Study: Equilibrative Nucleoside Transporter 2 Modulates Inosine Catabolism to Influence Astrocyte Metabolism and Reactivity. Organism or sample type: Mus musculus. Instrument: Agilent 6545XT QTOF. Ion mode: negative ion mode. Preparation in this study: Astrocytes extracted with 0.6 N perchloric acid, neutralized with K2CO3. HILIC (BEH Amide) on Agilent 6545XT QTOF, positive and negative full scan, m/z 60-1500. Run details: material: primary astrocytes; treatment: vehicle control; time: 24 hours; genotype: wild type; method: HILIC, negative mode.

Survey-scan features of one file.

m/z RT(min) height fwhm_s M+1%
85.0 0.15 3.4e2 3 -
80.9 0.45 3.1e2 23 -
117.0 0.54 3.1e2 5 -
80.9 0.59 3.3e2 13 -
117.0 0.64 3.4e2 14 -
234.0 0.70 3.0e2 15 -
122.0 0.71 3.1e2 16 -
136.9 0.74 3.5e2 6 -
73.0 0.79 2.6e2 3 -
568.9 0.88 3.2e2 2 -
173.0 0.96 3.4e2 4 -
157.0 0.96 3.4e2 5 -
102.0 0.98 3.7e2 8 -
201.0 1.14 2.5e2 3 -
175.0 1.25 3.4e2 4 -
217.0 1.41 2.9e2 3 -
165.0 1.50 3.0e2 3 -
205.0 1.50 2.9e2 3 -
261.0 1.51 3.3e2 6 -
86.0 1.51 3.2e2 5 -
217.0 1.51 3.0e2 4 -
201.0 1.69 3.6e2 22 -
173.0 1.74 3.5e2 7 -
72.0 1.89 3.4e2 4 -
223.0 2.13 3.6e2 5 -
118.0 2.14 3.7e2 4 -
88.0 2.32 3.4e2 2 -
255.2 2.39 2.9e2 9 -
296.0 2.52 3.4e2 3 -
255.2 2.53 3.1e2 5 -
74.0 2.58 3.1e2 2 -
59.0 2.63 3.6e2 6 -
287.0 2.70 3.1e2 5 -
122.0 2.71 3.3e2 10 -
255.2 2.76 3.5e2 14 -
257.9 2.88 3.1e2 5 -
154.9 2.92 3.7e2 5 -
107.0 3.03 2.6e2 3 -
287.0 3.04 3.3e2 7 -
255.2 3.07 3.7e2 5 -
146.0 3.07 3.6e2 3 -
175.0 3.12 3.4e2 12 -
67.0 3.16 3.7e2 16 -
136.9 3.16 2.8e2 7 -
190.0 3.20 3.6e2 21 -
255.2 3.20 3.3e2 5 -
197.0 3.23 3.5e2 9 -
842.8 3.32 3.1e2 2 -
840.7 3.32 3.2e2 2 -
953.7 3.33 2.6e2 2 -
952.7 3.34 2.6e2 3 -
1082.7 3.37 3.7e2 12 -
1180.7 3.39 2.9e2 4 -
1079.7 3.40 3.6e2 12 -
1059.7 3.42 2.9e2 7 -
1207.7 3.45 2.8e2 8 -
991.8 3.48 3.1e2 9 -
1010.8 3.51 2.7e2 6 -
1335.7 3.52 3.0e2 9 -
1206.7 3.52 2.6e2 8 -
1040.3 3.55 2.4e2 5 -
1332.7 3.57 3.1e2 10 -
1285.7 3.58 3.7e2 14 69
1188.7 3.60 2.7e2 6 -
1140.7 3.61 3.6e2 16 -
785.8 3.61 2.6e2 5 -
966.8 3.73 3.3e2 4 -
1010.0 3.81 3.4e2 2 -
127.0 3.82 3.5e2 6 -
156.0 3.87 3.7e2 3 -
458.9 3.89 3.8e2 4 -
227.1 3.95 3.5e2 7 -
115.0 3.98 3.5e2 17 -
131.0 4.04 2.9e2 4 -
220.9 4.06 3.7e2 5 -
168.0 4.14 3.6e2 4 -
195.1 4.27 2.6e2 5 -
236.9 4.29 2.8e2 12 -
146.0 4.31 3.1e2 5 -
173.0 4.34 3.5e2 9 -
113.0 4.38 2.6e2 4 -
173.0 4.41 3.5e2 3 -
288.1 4.46 3.6e2 2 -
217.0 4.59 3.0e2 8 -
114.0 4.64 3.5e2 2 -
217.0 4.73 3.2e2 12 -
217.0 4.94 3.2e2 9 -
136.9 5.06 3.1e2 17 -
78.0 5.09 2.5e2 6 -
78.0 5.22 3.5e2 2 -
134.0 5.30 3.7e2 2 -
154.0 5.42 3.8e2 3 -
338.9 5.44 3.4e2 3 -
198.9 5.45 3.6e2 8 -
123.0 5.75 3.7e2 5 -
67.0 5.75 3.5e2 3 -
173.0 5.91 3.6e2 12 -
641.9 5.92 3.7e2 5 -
103.0 6.00 2.8e2 3 -
294.0 6.01 3.3e2 7 -
